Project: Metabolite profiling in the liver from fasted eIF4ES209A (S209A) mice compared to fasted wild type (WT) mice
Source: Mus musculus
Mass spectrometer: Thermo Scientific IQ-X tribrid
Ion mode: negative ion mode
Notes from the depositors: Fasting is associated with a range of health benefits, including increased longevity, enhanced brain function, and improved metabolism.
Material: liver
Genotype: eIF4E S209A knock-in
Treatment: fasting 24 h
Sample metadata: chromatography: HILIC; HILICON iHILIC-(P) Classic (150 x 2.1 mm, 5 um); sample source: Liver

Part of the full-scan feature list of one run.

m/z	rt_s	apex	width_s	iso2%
766.108	485	1.2e6	9	10
254.698	485	1.9e5	9	-
96.970	487	6.0e5	9	-
244.059	487	1.7e5	9	-
182.059	487	1.6e5	9	-
224.023	488	1.8e6	8	4
124.007	488	4.3e5	9	4
131.035	488	2.4e5	8	-
94.981	488	1.5e5	32	-
357.104	490	3.4e5	9	3
116.035	490	1.6e5	8	-
218.067	491	1.7e6	8	1
161.045	493	4.1e6	8	1
156.030	493	2.9e6	8	1
174.041	493	8.4e5	8	1
143.035	493	5.9e5	8	-
99.045	493	4.4e5	8	-
101.024	493	4.3e5	11	-
112.040	493	3.5e5	8	-
390.081	493	2.6e5	6	-
174.088	493	1.3e5	9	-
78.959	494	4.3e5	6	-
171.006	497	8.5e6	9	1
343.020	497	2.8e6	8	2
78.959	497	7.0e5	6	-
270.932	497	3.6e5	11	2
495.042	501	8.5e5	8	4
401.026	501	1.7e5	8	3
468.129	501	1.3e5	9	-
117.019	502	8.6e6	9	1
323.028	502	3.6e6	9	2
229.012	502	8.4e5	9	2
73.029	502	7.8e5	9	-
99.009	502	3.2e5	9	-
553.048	502	1.9e5	8	4
647.064	504	4.9e5	8	7
147.030	505	2.3e6	9	1
129.019	505	5.8e5	9	-
487.100	507	3.3e5	8	3
428.026	507	2.0e5	8	3
606.074	511	4.3e6	9	6
302.533	511	4.4e5	8	-
124.007	511	1.5e5	9	-
210.008	511	1.5e5	8	-
91.022	515	2.9e5	75	3
134.047	515	2.4e5	16	-
172.025	515	1.9e5	8	-
94.981	515	1.5e5	14	-
190.036	515	1.5e5	9	-
298.069	516	2.1e6	6	2
135.030	516	3.7e5	11	-
179.056	518	5.1e5	9	1
196.895	518	3.7e5	6	-
78.959	519	1.8e6	5	-
234.062	519	5.1e5	8	-
332.039	519	1.6e5	8	-
347.040	521	7.1e5	9	2
140.012	521	5.3e5	11	-
495.101	521	2.0e5	9	-
96.970	522	9.5e6	14	1
78.959	522	3.1e6	13	-
445.017	522	2.4e5	8	2
237.989	522	1.7e5	8	-
194.946	524	4.8e6	9	2
176.936	524	3.1e6	9	1
426.022	524	2.4e6	9	3
292.923	524	5.8e5	9	-
177.040	526	3.5e5	8	-
330.575	526	3.0e5	9	-
662.157	526	2.4e5	9	11
333.059	526	1.9e5	9	3
133.014	532	7.3e6	11	1
115.004	533	1.5e6	9	1
78.959	533	1.0e6	6	-
71.014	535	1.3e5	11	-
135.030	538	1.8e6	11	1
207.015	538	5.0e5	14	2
259.022	538	2.5e5	9	-
423.022	538	2.1e5	6	4
195.992	540	4.0e5	8	4
124.007	540	2.4e5	9	-
152.002	540	1.6e5	8	-
96.970	541	2.1e6	8	-
135.030	541	1.8e6	6	1
152.986	541	7.9e5	9	4
445.053	543	8.5e5	9	3
78.959	546	7.5e5	16	-
629.134	546	4.0e5	9	6
289.033	548	5.6e5	8	2
196.895	548	1.7e5	19	-
93.001	552	1.3e5	34	-
565.047	554	3.4e6	9	5
96.970	554	1.2e6	9	-
282.020	554	2.7e5	9	-
668.147	555	1.6e5	8	6
88.040	555	1.4e5	127	-
78.959	562	3.5e5	14	-
362.050	563	3.1e6	11	2
209.030	563	2.6e5	9	-
180.522	563	1.6e5	8	-
